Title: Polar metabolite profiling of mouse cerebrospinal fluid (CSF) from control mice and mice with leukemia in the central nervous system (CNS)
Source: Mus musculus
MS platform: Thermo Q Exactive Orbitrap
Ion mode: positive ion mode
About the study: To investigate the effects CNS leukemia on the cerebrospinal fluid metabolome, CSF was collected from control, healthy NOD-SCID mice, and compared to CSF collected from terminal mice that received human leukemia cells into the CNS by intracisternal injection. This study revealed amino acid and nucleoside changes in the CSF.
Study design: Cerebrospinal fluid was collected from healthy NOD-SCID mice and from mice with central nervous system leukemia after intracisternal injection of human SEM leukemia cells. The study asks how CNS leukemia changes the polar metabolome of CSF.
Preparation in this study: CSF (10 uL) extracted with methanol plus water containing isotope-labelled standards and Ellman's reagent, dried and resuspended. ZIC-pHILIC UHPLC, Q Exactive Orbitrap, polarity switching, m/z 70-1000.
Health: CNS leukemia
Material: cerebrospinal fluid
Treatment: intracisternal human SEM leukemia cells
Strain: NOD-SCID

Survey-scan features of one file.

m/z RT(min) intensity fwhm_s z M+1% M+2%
130.089 9.29 1.2e6 14 - - -
267.090 9.29 6.3e5 13 - - -
139.119 9.29 3.3e5 14 - - -
208.060 9.29 3.2e5 27 - - -
208.108 9.29 2.6e5 19 - - -
210.076 9.29 2.5e5 21 - - -
100.039 9.29 2.5e5 11 - - -
196.108 9.29 2.2e5 22 - - -
130.054 9.31 2.6e6 16 - - -
190.118 9.31 2.1e6 16 - - -
130.056 9.31 9.1e5 19 - - -
100.087 9.31 7.9e5 33 - - -
167.048 9.31 7.6e5 14 - - -
130.091 9.31 7.2e5 13 - - -
147.065 9.31 5.7e5 17 - - -
450.182 9.31 5.1e5 8 - - -
207.076 9.31 4.4e5 62 - - -
80.049 9.31 4.0e5 24 - - -
209.076 9.31 3.3e5 13 - - -
85.052 9.31 3.1e5 10 - - -
116.126 9.31 3.1e5 57 - - -
132.102 9.31 2.7e5 17 - - -
201.050 9.34 1.4e6 10 - - -
304.113 9.34 1.4e6 14 - - -
219.061 9.34 1.3e6 11 - - -
344.075 9.34 4.9e5 6 - - -
311.050 9.34 4.8e5 8 - - -
442.096 9.34 4.1e5 14 - - -
211.107 9.34 3.2e5 108 - - -
551.237 9.34 2.9e5 11 - - -
109.076 9.34 2.8e5 32 - - -
268.128 9.34 2.7e5 19 - - -
191.164 9.34 2.2e5 10 - - -
170.045 9.36 1.4e6 27 - - -
332.144 9.36 4.3e5 35 - - -
183.040 9.36 4.1e5 13 - - -
180.113 9.36 3.5e5 59 - - -
245.065 9.36 2.9e5 21 - - -
186.089 9.36 2.5e5 19 - - -
116.034 9.36 2.5e5 11 - - -
436.341 9.36 2.5e5 10 - - -
251.112 9.36 2.3e5 17 - - -
408.149 9.39 4.2e5 22 - - -
396.149 9.39 3.6e5 25 - - -
133.060 9.42 1.3e6 11 - - -
302.086 9.42 1.2e6 17 - - -
189.087 9.42 1.1e6 25 - - -
298.091 9.42 5.6e5 13 - - -
112.112 9.42 5.1e5 130 - - -
327.070 9.42 5.0e5 30 - - -
169.061 9.42 3.4e5 33 - - -
246.108 9.44 7.9e5 35 - - -
319.149 9.44 4.3e5 13 - - -
127.039 9.47 9.5e5 25 - - -
444.112 9.47 4.2e5 25 - - -
122.060 9.47 2.4e5 21 - - -
373.074 9.47 2.4e5 10 - - -
237.086 9.47 2.2e5 10 - - -
363.091 9.50 2.2e6 25 1 14 -
96.044 9.50 1.4e6 16 - - -
342.102 9.50 1.1e6 19 - - -
248.123 9.50 1.0e6 19 - - -
145.049 9.50 7.9e5 18 - - -
348.075 9.50 7.6e5 19 - - -
237.108 9.50 6.4e5 30 - - -
162.069 9.50 6.2e5 10 - - -
285.069 9.50 5.4e5 18 - - -
223.092 9.50 5.1e5 18 - - -
140.070 9.50 4.3e5 43 - - -
172.116 9.50 3.3e5 78 - - -
379.134 9.50 3.2e5 32 - - -
142.097 9.50 2.8e5 16 - - -
391.173 9.50 2.6e5 6 - - -
391.085 9.50 2.2e5 13 - - -
214.118 9.50 2.1e5 13 - - -
97.028 9.50 1.9e5 6 - - -
291.081 9.52 9.6e5 18 - - -
115.039 9.52 6.8e5 14 - - -
170.092 9.52 2.5e5 11 - - -
161.071 9.52 2.3e5 13 - - -
370.145 9.55 8.4e5 13 - - -
210.087 9.55 5.3e5 14 - - -
179.045 9.55 2.5e5 6 - - -
245.076 9.58 2.7e6 18 1 9 -
393.102 9.58 1.4e6 33 - - -
188.055 9.58 7.1e5 24 - - -
162.083 9.58 5.0e5 11 - - -
302.097 9.58 4.6e5 24 - - -
369.053 9.58 4.5e5 45 - - -
117.138 9.58 4.4e5 99 - - -
197.055 9.58 4.2e5 25 - - -
144.076 9.58 3.8e5 37 - - -
204.134 9.58 3.2e5 18 - - -
162.067 9.58 2.9e5 10 - - -
342.092 9.58 2.7e5 16 - - -
236.123 9.60 1.2e6 16 - - -
229.081 9.60 1.0e6 21 - - -
89.071 9.60 9.5e5 222 - - -
100.112 9.60 8.9e5 529 - - -
160.108 9.60 7.7e5 30 - - -
145.060 9.60 6.6e5 13 - - -
247.044 9.60 5.6e5 13 - - -
426.160 9.60 5.2e5 18 - - -
403.084 9.60 4.7e5 38 - - -
302.050 9.60 4.6e5 13 - - -
398.128 9.60 4.4e5 27 - - -
124.063 9.60 4.0e5 33 - - -
331.065 9.60 3.5e5 11 - - -
283.092 9.60 3.0e5 19 - - -
345.128 9.60 2.2e5 13 - - -
215.066 9.63 1.1e6 22 - - -
309.128 9.63 8.7e5 10 - - -
267.097 9.63 8.7e5 14 - - -
316.102 9.63 8.5e5 21 - - -
329.097 9.63 6.3e5 27 - - -
314.086 9.63 5.3e5 32 - - -
263.123 9.63 5.3e5 38 - - -
231.061 9.63 4.7e5 13 - - -
205.118 9.63 4.2e5 22 - - -
301.066 9.63 4.2e5 18 - - -
338.144 9.63 4.0e5 10 - - -
351.139 9.63 3.3e5 41 - - -
398.165 9.63 3.3e5 37 - - -
312.071 9.63 3.3e5 18 - - -
254.065 9.63 3.2e5 35 - - -
299.087 9.63 3.2e5 26 - - -
254.113 9.63 3.0e5 11 - - -
288.118 9.63 2.9e5 24 - - -
286.139 9.63 2.7e5 26 - - -
436.107 9.63 2.5e5 29 - - -
125.107 9.63 2.4e5 57 - - -
324.128 9.63 2.2e5 24 - - -
298.112 9.66 2.4e6 24 1 11 -
219.097 9.66 1.5e6 18 - - -
399.144 9.66 1.3e6 16 1 32 -
239.066 9.66 9.5e5 45 - - -
438.123 9.66 8.0e5 22 - - -
370.133 9.66 5.7e5 48 - - -
346.112 9.66 5.3e5 40 - - -
257.065 9.66 5.2e5 13 - - -
266.123 9.66 5.2e5 14 - - -
145.170 9.66 4.9e5 84 - - -
361.123 9.66 4.9e5 45 - - -
376.123 9.66 4.3e5 27 - - -
209.044 9.66 3.5e5 16 - - -
306.117 9.66 3.3e5 21 - - -
311.087 9.66 3.3e5 45 - - -
440.139 9.66 3.0e5 27 - - -
431.383 9.66 2.6e5 13 - - -
76.039 9.68 2.4e6 13 - - -
110.057 9.68 1.6e6 13 - - -
74.098 9.68 5.9e5 13 - - -
428.274 9.68 4.1e5 99 - - -
272.087 9.68 3.9e5 14 - - -
168.029 9.68 2.7e5 14 - - -
190.097 9.68 2.6e5 19 - - -
468.134 9.68 2.3e5 18 - - -
150.076 9.71 1.1e6 19 - - -
88.039 9.71 3.7e5 13 - - -
343.113 9.71 2.4e5 21 - - -
370.075 9.71 2.4e5 27 - - -
175.071 9.74 9.3e5 14 - - -
418.097 9.74 6.4e5 30 - - -
339.102 9.74 4.8e5 30 - - -
375.103 9.74 2.9e5 16 - - -
131.034 9.74 2.2e5 8 - - -
122.060 9.74 2.2e5 14 - - -
280.102 9.76 1.5e6 51 - - -
377.118 9.76 1.2e6 24 - - -
334.112 9.76 8.7e5 37 - - -
332.097 9.76 7.7e5 35 - - -
452.139 9.76 6.0e5 21 - - -
340.086 9.76 5.4e5 32 - - -
433.094 9.76 5.1e5 32 - - -
216.063 9.76 5.0e5 14 - - -
252.072 9.76 4.7e5 14 - - -
357.081 9.76 3.1e5 37 - - -
337.123 9.76 2.9e5 29 - - -
252.107 9.79 2.1e6 27 - - -
242.077 9.79 1.3e6 13 - - -
359.108 9.79 8.4e5 33 - - -
176.082 9.79 3.6e5 64 - - -
323.107 9.79 3.5e5 26 - - -
402.102 9.79 3.0e5 27 - - -
202.118 9.79 2.7e5 19 - - -
126.066 9.79 2.4e5 11 - - -
247.139 9.82 3.7e5 10 - - -
115.086 9.82 3.6e5 11 - - -
389.118 9.82 2.3e5 14 - - -
431.383 9.82 2.3e5 10 - - -
218.065 9.84 1.6e6 46 - - -
320.097 9.84 1.5e6 26 - - -
275.039 9.84 1.5e6 13 - - -
318.081 9.84 1.1e6 29 - - -
375.091 9.84 8.7e5 43 - - -
164.092 9.84 8.1e5 13 - - -
267.118 9.84 6.6e5 27 - - -
107.065 9.84 5.0e5 11 - - -
200.103 9.84 4.8e5 24 - - -
290.050 9.84 4.1e5 22 - - -
307.113 9.84 4.1e5 76 - - -
286.091 9.84 3.8e5 33 - - -
70.065 9.84 3.3e5 14 - - -
376.134 9.84 3.3e5 26 - - -
177.090 9.84 3.3e5 10 - - -
177.100 9.84 3.0e5 8 - - -
186.123 9.84 2.5e5 43 - - -
282.118 9.87 2.4e6 22 - - -
113.071 9.87 2.2e6 19 - - -
143.154 9.87 2.0e6 483 - - -
364.123 9.87 1.5e6 38 - - -
194.066 9.87 1.3e6 27 - - -
249.144 9.87 7.8e5 16 - - -
232.092 9.87 6.1e5 19 - - -
153.071 9.87 5.3e5 13 - - -
653.055 9.87 4.8e5 22 - - -
405.100 9.87 4.8e5 33 - - -
89.055 9.87 4.2e5 11 - - -
400.086 9.87 3.1e5 38 - - -
156.149 9.87 3.0e5 70 - - -
484.165 9.87 2.8e5 16 - - -
259.139 9.87 2.7e5 10 - - -
206.092 9.87 2.4e5 13 - - -
365.106 9.87 2.1e5 8 - - -
109.076 9.87 2.1e5 6 - - -
312.092 9.90 1.2e6 19 - - -
164.055 9.90 7.4e5 26 - - -
317.047 9.90 4.2e5 22 - - -
436.341 9.90 3.2e5 54 - - -
214.099 9.90 2.2e5 10 - - -
110.071 9.92 1.8e6 14 - - -
250.154 9.92 1.2e6 22 - - -
224.102 9.92 8.3e5 18 - - -
104.107 9.92 6.8e5 16 - - -
242.126 9.92 3.2e5 13 - - -
222.097 9.95 1.6e6 49 - - -
223.118 9.95 1.6e6 14 - - -
323.096 9.95 6.4e5 33 - - -
262.050 9.95 5.8e5 19 - - -
188.175 9.95 5.1e5 35 - - -
282.081 9.95 2.5e5 13 - - -
305.086 9.98 6.1e5 35 - - -
218.113 9.98 5.6e5 29 - - -
407.030 9.98 4.0e5 8 - - -
222.060 9.98 2.9e5 13 - - -
421.107 9.98 2.8e5 16 - - -
292.065 9.98 2.6e5 13 - - -
342.081 9.98 2.5e5 14 - - -
226.081 9.98 2.1e5 18 - - -
544.011 10.00 1.4e6 16 1 25 -
459.073 10.00 9.4e5 16 - - -
215.016 10.00 5.0e5 10 - - -
281.097 10.00 3.0e5 27 - - -
256.030 10.00 2.8e5 11 - - -
401.070 10.00 2.4e5 18 - - -
119.081 10.00 2.1e5 19 - - -
221.076 10.03 2.4e6 43 - - -
139.055 10.03 2.0e6 13 - - -
652.052 10.03 1.5e6 29 - - -
442.118 10.03 5.5e5 16 - - -
245.065 10.03 4.7e5 19 - - -
315.080 10.03 4.5e5 40 - - -
171.028 10.03 3.5e5 19 - - -
100.039 10.03 2.6e5 21 - - -
299.036 10.06 2.0e6 16 1 12 -
247.044 10.06 1.5e6 16 - - -
321.044 10.06 1.3e6 16 - - -
279.118 10.06 1.3e6 18 - - -
437.091 10.06 1.2e6 16 - - -
271.092 10.06 8.5e5 38 - - -
482.149 10.06 6.4e5 25 - - -
333.139 10.06 4.9e5 10 - - -
315.010 10.06 3.5e5 11 - - -
414.123 10.06 2.4e5 32 - - -
454.118 10.08 1.4e6 18 - - -
166.062 10.08 1.2e6 11 - - -
602.155 10.08 1.1e6 14 - - -
366.083 10.08 1.0e6 13 - - -
176.055 10.08 1.0e6 13 - - -
173.021 10.08 9.8e5 13 - - -
321.053 10.08 9.6e5 14 - - -
273.119 10.08 4.1e5 29 - - -
330.128 10.08 3.9e5 45 - - -
286.102 10.08 3.1e5 10 - - -
98.984 10.08 2.9e5 13 - - -
423.124 10.08 2.2e5 11 - - -
166.063 10.11 1.8e6 16 - - -
287.158 10.11 5.3e5 13 - - -
192.067 10.13 7.1e5 18 - - -
172.108 10.13 6.9e5 18 - - -
166.082 10.13 3.7e5 24 - - -
183.029 10.13 2.2e5 14 - - -
294.053 10.13 2.0e5 10 - - -
270.044 10.16 8.1e5 19 - - -
182.044 10.16 8.0e5 19 - - -
389.070 10.16 7.1e5 30 - - -
277.150 10.16 5.5e5 16 - - -
263.076 10.16 4.8e5 59 - - -
234.108 10.16 3.7e5 22 - - -
198.123 10.16 3.5e5 72 - - -
359.060 10.19 1.0e6 29 - - -
292.113 10.19 9.0e5 40 - - -
323.116 10.19 7.0e5 27 - - -
166.058 10.19 4.1e5 16 - - -
339.120 10.19 4.0e5 11 - - -
72.044 10.19 4.0e5 29 - - -
125.038 10.19 3.3e5 59 - - -
542.134 10.19 3.2e5 14 - - -
140.082 10.19 2.7e5 13 - - -
124.041 10.19 2.3e5 6 - - -
112.059 10.19 2.0e5 11 - - -
111.044 10.19 1.7e5 8 - - -
166.065 10.21 1.9e6 19 - - -
166.064 10.21 1.8e6 25 - - -
166.013 10.21 7.0e5 24 - - -
122.060 10.21 2.1e5 8 - - -
248.123 10.24 1.3e6 21 - - -
166.127 10.24 5.7e5 24 - - -
275.134 10.24 3.6e5 11 - - -
74.024 10.24 2.8e5 18 - - -
175.082 10.27 8.6e5 14 - - -
377.106 10.27 6.1e5 11 - - -
423.078 10.27 6.0e5 8 - - -
290.020 10.27 2.9e5 8 - - -
166.077 10.29 1.3e6 27 - - -
167.068 10.29 1.1e6 27 - - -
279.154 10.29 6.2e5 19 - - -
384.092 10.29 4.1e5 32 - - -
166.085 10.32 4.7e5 21 - - -
302.097 10.32 4.3e5 25 - - -
376.123 10.32 3.5e5 46 - - -
84.064 10.32 2.1e5 14 - - -
320.108 10.35 1.7e6 14 - - -
342.138 10.37 2.5e6 6 - - -
219.097 10.37 2.2e6 6 - - -
309.128 10.37 1.8e6 8 - - -
247.092 10.37 1.7e6 14 - - -
189.087 10.37 1.2e6 19 - - -
203.066 10.37 1.2e6 19 - - -
215.066 10.37 8.6e5 16 - - -
278.123 10.37 6.7e5 14 - - -
332.155 10.37 5.3e5 13 - - -
340.064 10.37 4.3e5 17 - - -
287.123 10.37 4.1e5 22 - - -
324.128 10.37 3.6e5 27 - - -
305.049 10.37 3.4e5 21 - - -
428.139 10.37 3.0e5 8 - - -
145.061 10.37 2.8e5 16 - - -
365.105 10.37 2.5e5 19 - - -
199.071 10.37 2.2e5 14 - - -
170.092 10.37 2.1e5 19 - - -
305.097 10.40 1.5e6 19 - - -
176.066 10.40 1.4e6 13 - - -
356.129 10.40 9.2e5 13 - - -
235.056 10.40 7.3e5 22 - - -
185.111 10.40 7.2e5 54 - - -
215.055 10.40 6.3e5 14 - - -
429.059 10.40 3.6e5 21 - - -
240.050 10.40 3.4e5 92 - - -
269.076 10.40 3.4e5 32 - - -
284.076 10.40 3.1e5 64 - - -
237.107 10.40 3.0e5 13 - - -
340.113 10.40 2.7e5 24 - - -
253.066 10.40 2.5e5 16 - - -
178.071 10.43 2.3e6 38 - - -
236.123 10.43 2.2e6 14 - - -
326.107 10.43 1.3e6 17 - - -
216.050 10.43 1.0e6 22 - - -
288.071 10.43 9.3e5 43 - - -
410.128 10.43 8.6e5 38 - - -
374.107 10.43 7.6e5 40 - - -
335.108 10.43 7.6e5 24 - - -
233.065 10.43 7.2e5 13 - - -
262.102 10.43 5.9e5 27 - - -
402.113 10.43 5.0e5 24 - - -
374.119 10.43 3.6e5 46 - - -
289.066 10.43 3.4e5 11 - - -
303.081 10.45 1.2e6 19 - - -
380.118 10.45 1.1e6 25 - - -
258.060 10.45 1.1e6 22 - - -
392.118 10.45 9.0e5 43 - - -
221.113 10.45 8.9e5 72 - - -
396.113 10.45 8.5e5 73 - - -
299.086 10.45 5.8e5 21 - - -
341.097 10.45 5.4e5 46 - - -
233.026 10.45 5.3e5 11 - - -
323.107 10.45 4.2e5 19 - - -
358.076 10.45 4.0e5 103 - - -
405.113 10.45 3.6e5 123 - - -
342.102 10.45 3.5e5 22 - - -
357.081 10.45 3.0e5 67 - - -
446.092 10.45 2.9e5 14 - - -
414.102 10.45 2.7e5 8 - - -
152.082 10.45 2.4e5 19 - - -
309.128 10.48 2.6e6 10 - - -
277.102 10.48 2.3e6 10 - - -
296.097 10.48 2.3e6 27 - - -
342.138 10.48 2.1e6 10 - - -
260.196 10.48 1.9e6 19 1 14 -
206.066 10.48 1.9e6 14 - - -
